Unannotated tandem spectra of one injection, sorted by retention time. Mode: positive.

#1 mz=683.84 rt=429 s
MZ = 428.75,358.46,381.49,354.82,342.46,357.79,382.72,365.63,298.56,237.84
abundance = 100,42,41,15,5,5,4,3,2,2

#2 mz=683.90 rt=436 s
MZ = 428.72,358.56,381.53,354.76,357.72,307.51,380.72,284.71,325.25,342.34,261.72,370.80,446.51
abundance = 100,42,30,10,6,5,4,4,3,3,3,2,2

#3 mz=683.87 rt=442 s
MZ = 428.73,358.39,381.38,354.76,365.34,280.72,284.64,357.61,224.50,324.97,238.35,444.66,237.69,291.72,241.41,268.64,261.47,624.10,393.37
abundance = 100,56,38,14,7,5,5,4,3,3,3,3,3,3,2,2,2,2,2

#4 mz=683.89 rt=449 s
MZ = 428.76,358.48,381.44,354.87,428.01,342.39,324.77,269.02,307.88,365.04,284.73,247.65
abundance = 100,45,25,8,4,3,3,3,2,2,2,2

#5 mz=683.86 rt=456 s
MZ = 428.81,358.46,381.44,354.82,357.57,325.28,380.56,298.52,284.67,365.37,418.00,488.75
abundance = 100,54,41,12,8,7,5,4,4,3,3,3

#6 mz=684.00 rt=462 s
MZ = 428.74,358.51,381.49,354.81,325.03,357.70,382.61,247.49,284.37,268.81,356.14,342.04
abundance = 100,36,24,8,5,5,4,2,2,2,2,2

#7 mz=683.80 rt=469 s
MZ = 428.74,358.52,381.39,354.82,325.02,298.74,266.95,225.05,388.65,342.44,357.27,365.51,284.74,268.77,321.58,428.02,271.12,445.73,356.38
abundance = 100,55,35,13,10,7,5,5,5,4,4,4,4,3,3,2,2,2,2

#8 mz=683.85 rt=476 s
MZ = 428.80,358.44,381.46,354.84,238.09,342.48,365.47,445.09,298.42,340.26,284.76,356.97,294.70
abundance = 100,73,26,15,5,5,3,2,2,2,2,2,2

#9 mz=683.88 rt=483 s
MZ = 428.76,358.51,381.46,354.83,298.54,284.65,342.45,307.76,365.37,357.55,265.56,444.85,446.69,291.70,249.83
abundance = 100,43,34,11,5,4,4,3,3,3,3,3,2,2,2

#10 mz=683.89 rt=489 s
MZ = 428.78,358.48,381.47,354.85,342.27,298.60,365.22,340.82,268.74,307.66,238.21,261.61,357.52,547.47,284.65,382.69,444.61,322.91
abundance = 100,79,44,13,10,10,6,5,5,4,4,4,4,3,3,3,3,2

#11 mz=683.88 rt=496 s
MZ = 428.78,381.46,358.38,354.75,365.32,298.38,324.87,342.32,266.92,284.81,284.12
abundance = 100,53,43,14,6,5,5,4,3,3,3

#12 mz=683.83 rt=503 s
MZ = 428.78,358.41,381.41,354.86,365.16,380.81,268.79,298.47,444.67,488.97,284.69,231.51,342.62,341.94
abundance = 100,43,40,11,8,6,3,3,3,2,2,2,2,2

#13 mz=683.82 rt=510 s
MZ = 428.78,358.47,381.54,354.81,325.37,380.82,284.75,357.77,446.44,365.18,428.08,342.06,488.61
abundance = 100,59,35,21,9,6,5,4,4,3,3,2,2

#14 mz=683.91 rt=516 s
MZ = 428.78,358.49,381.42,354.75,357.81,441.33,284.68,365.02,325.07,298.61,266.91
abundance = 100,48,19,7,4,4,4,4,3,3,2

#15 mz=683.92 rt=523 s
MZ = 428.75,358.47,381.44,354.81,357.56,298.55,238.59,342.53
abundance = 100,53,27,17,5,4,3,2

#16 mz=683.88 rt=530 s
MZ = 428.78,358.45,381.47,354.78,365.45,238.54,298.52,284.90,342.27
abundance = 100,51,31,11,7,4,4,3,3

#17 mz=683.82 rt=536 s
MZ = 428.76,358.50,381.44,354.65,284.62,357.65,298.56,342.33,238.52,365.14,372.37,325.00,307.61,224.52
abundance = 100,50,40,14,6,5,4,4,3,3,3,3,3,2

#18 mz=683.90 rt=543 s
MZ = 428.74,358.47,381.46,354.79,284.68,380.74,342.31,446.52,298.47,238.29,266.92
abundance = 100,41,38,8,4,3,3,3,3,2,2

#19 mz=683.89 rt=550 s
MZ = 428.77,358.48,381.37,354.75,365.43,325.24,298.32,342.10,362.24,444.70,238.59,307.70,284.65,418.95,488.67
abundance = 100,72,45,20,7,6,6,4,3,3,2,2,2,2,2

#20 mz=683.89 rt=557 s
MZ = 428.75,358.42,381.38,354.87,357.62,365.32,325.20,562.86,382.02,298.49,284.88,444.74,266.67,224.77,341.76,418.01
abundance = 100,56,29,17,8,6,4,3,3,3,3,3,2,2,2,2

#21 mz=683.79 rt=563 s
MZ = 428.73,358.59,381.46,357.90,354.69,342.37,284.61,356.54,321.49,268.78,377.65,298.57
abundance = 100,51,17,14,6,5,5,5,4,2,2,2

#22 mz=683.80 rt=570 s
MZ = 428.74,358.49,381.36,354.81,342.19,284.66,365.43,298.23,308.62,238.34,357.38,444.84,247.52
abundance = 100,53,37,17,5,5,5,4,3,3,3,2,2

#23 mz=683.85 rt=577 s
MZ = 428.77,358.45,381.44,354.80,365.46,307.70,342.43,268.93,284.65,440.69,321.49,294.14,324.97,488.64,445.81
abundance = 100,67,38,20,6,6,5,4,4,3,3,3,3,2,2

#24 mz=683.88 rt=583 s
MZ = 428.79,358.50,381.47,354.84,284.51,380.65,238.42,365.23,427.82,251.37,342.27,382.64,268.75,650.86,379.94,311.75
abundance = 100,58,33,21,10,5,4,4,3,3,3,3,3,2,2,2

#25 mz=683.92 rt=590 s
MZ = 428.75,358.60,381.53,354.81,357.98,342.41,298.49,364.98,325.09,268.90,238.47,437.27,321.70,307.72,418.80
abundance = 100,44,41,22,12,8,7,4,3,3,3,2,2,2,2

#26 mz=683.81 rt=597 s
MZ = 428.76,358.45,381.49,354.88,365.22,238.53,268.67,307.45,247.78
abundance = 100,38,28,16,10,5,5,3,2

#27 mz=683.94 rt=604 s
MZ = 428.71,358.48,381.42,354.80,298.61,284.53,325.08,238.57,342.32,294.69,444.70,268.81,357.78,378.88,488.64,364.88,309.60
abundance = 100,70,39,15,7,6,6,5,3,3,3,3,3,2,2,2,2

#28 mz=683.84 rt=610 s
MZ = 428.75,358.49,381.44,354.83,268.86,284.62,342.16,666.50,357.53,325.42,372.37,444.97,365.17,261.41,309.31,380.00,298.27,446.40,238.62,370.76,623.42
abundance = 100,76,64,26,8,6,6,6,5,5,5,5,4,4,3,3,3,3,2,2,2

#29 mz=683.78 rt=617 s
MZ = 428.71,358.46,381.21,354.76,342.29,418.49,249.89,364.91,398.72,307.39,370.82,491.74
abundance = 100,64,24,11,5,4,3,3,2,2,2,2

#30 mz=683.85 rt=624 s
MZ = 428.75,358.49,381.48,357.85,354.30,284.72,365.13,488.73,354.96
abundance = 100,41,29,7,5,4,4,3,3

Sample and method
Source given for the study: six distinct collections of cyanobacteria
Instrument: LCQ Classic
Preparation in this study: Cyanobacterial extracts fractionated into nine fractions by polarity; LC-MS/MS on an LCQ Classic.
Sample: fraction: F
Title: Molecular networking as a dereplication strategy-Figure 3
